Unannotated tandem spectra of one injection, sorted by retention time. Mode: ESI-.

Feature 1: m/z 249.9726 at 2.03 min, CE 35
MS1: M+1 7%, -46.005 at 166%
{"msms": [[133.997,1000],[159.976,910],[149.992,775],[89.941,251],[203.966,197],[115.986,146],[127.920,142],[118.002,139],[168.002,112],[193.981,79],[238.185,70],[137.907,66]]}

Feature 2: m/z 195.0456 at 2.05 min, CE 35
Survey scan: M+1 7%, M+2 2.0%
{"msms": [[114.024,1000],[115.031,744],[90.024,419],[89.021,387],[113.018,331],[89.051,260],[88.015,202],[89.018,189],[88.048,136],[113.021,118],[90.058,110],[112.015,83],[160.842,76],[133.041,75],[60.053,72],[88.045,70],[61.056,65],[91.031,63],[89.054,59],[90.027,58],[62.063,44],[87.042,43],[61.059,40]]}

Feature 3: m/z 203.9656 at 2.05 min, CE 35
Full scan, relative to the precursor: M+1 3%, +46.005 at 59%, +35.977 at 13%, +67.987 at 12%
{"msms": [[149.992,1000],[133.997,472],[89.941,443],[115.986,361],[159.976,290],[168.002,161],[127.920,141],[103.920,104],[103.986,82],[60.052,82],[131.981,80],[99.958,79],[148.986,56],[60.945,47],[70.005,45]]}

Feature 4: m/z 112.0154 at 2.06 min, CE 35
{"msms": [[112.015,1000],[67.019,195],[51.934,114],[68.025,110],[90.074,95],[60.982,73]]}

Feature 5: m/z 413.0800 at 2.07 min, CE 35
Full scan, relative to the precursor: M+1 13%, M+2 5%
{"msms": [[195.044,1000],[113.021,349],[114.027,274],[112.015,121],[89.021,101],[88.048,53],[88.015,47]]}

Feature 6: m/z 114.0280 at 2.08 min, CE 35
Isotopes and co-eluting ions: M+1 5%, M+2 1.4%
{"msms": [[114.027,1000],[67.019,286],[68.025,230],[69.999,88],[69.031,84],[68.995,68],[97.931,57],[68.998,28],[51.914,24],[70.037,22]]}

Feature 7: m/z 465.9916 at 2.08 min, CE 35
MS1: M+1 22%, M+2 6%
{"msms": [[221.035,1000],[332.004,340],[288.014,285],[375.994,132],[159.976,129],[221.976,127],[133.997,91],[261.969,90],[176.979,85],[204.974,61],[177.045,60],[267.991,51],[311.981,45]]}

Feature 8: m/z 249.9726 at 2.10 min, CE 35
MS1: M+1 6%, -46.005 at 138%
{"msms": [[133.997,1000],[149.992,794],[159.976,748],[89.941,310],[115.986,277],[127.920,183],[118.002,176],[168.002,158],[131.981,97],[161.992,86],[81.935,79],[92.985,78],[144.191,77],[65.950,71],[159.930,67]]}

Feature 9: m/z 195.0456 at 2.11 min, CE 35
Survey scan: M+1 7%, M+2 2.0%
{"msms": [[113.021,1000],[89.021,854],[114.027,754],[88.015,391],[112.015,380],[88.048,375],[89.054,191],[90.027,143],[60.053,135],[195.044,131],[87.042,116],[61.059,108],[132.038,55],[68.025,51],[69.031,44]]}

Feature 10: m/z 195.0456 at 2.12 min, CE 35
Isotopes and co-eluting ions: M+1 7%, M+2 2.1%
{"msms": [[114.024,1000],[115.031,810],[160.842,595],[89.021,474],[90.024,430],[113.018,343],[89.051,283],[88.015,205],[89.018,205],[88.048,161],[90.058,129],[113.021,117],[88.045,98],[112.015,91],[60.053,73],[91.031,72],[89.054,71],[62.063,69],[61.056,67],[90.027,63],[133.041,62],[78.959,56],[87.042,56],[61.059,54]]}

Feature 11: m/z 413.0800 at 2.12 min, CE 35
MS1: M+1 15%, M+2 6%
{"msms": [[195.044,1000],[113.021,324],[114.027,280],[112.015,111],[89.021,103],[88.048,65],[88.015,43]]}

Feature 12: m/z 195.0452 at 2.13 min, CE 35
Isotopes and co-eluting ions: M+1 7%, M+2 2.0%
{"msms": [[162.839,1000],[160.842,358],[78.959,351],[115.025,250],[152.904,223],[113.021,220],[89.021,198],[114.027,195],[116.031,142],[91.025,132],[88.048,105],[112.015,100],[88.015,80],[114.019,80],[112.956,74],[61.059,69],[91.912,63],[90.052,63],[90.019,57],[116.928,57],[89.054,56],[152.952,48],[60.053,42]]}

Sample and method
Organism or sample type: Homo sapiens
Instrument: Thermo Orbitrap Fusion Lumos Tribrid
Method: reversed-phase negative mode
Material: pre-infusion CD19 CAR-T cells
Clinical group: leukemia
Sample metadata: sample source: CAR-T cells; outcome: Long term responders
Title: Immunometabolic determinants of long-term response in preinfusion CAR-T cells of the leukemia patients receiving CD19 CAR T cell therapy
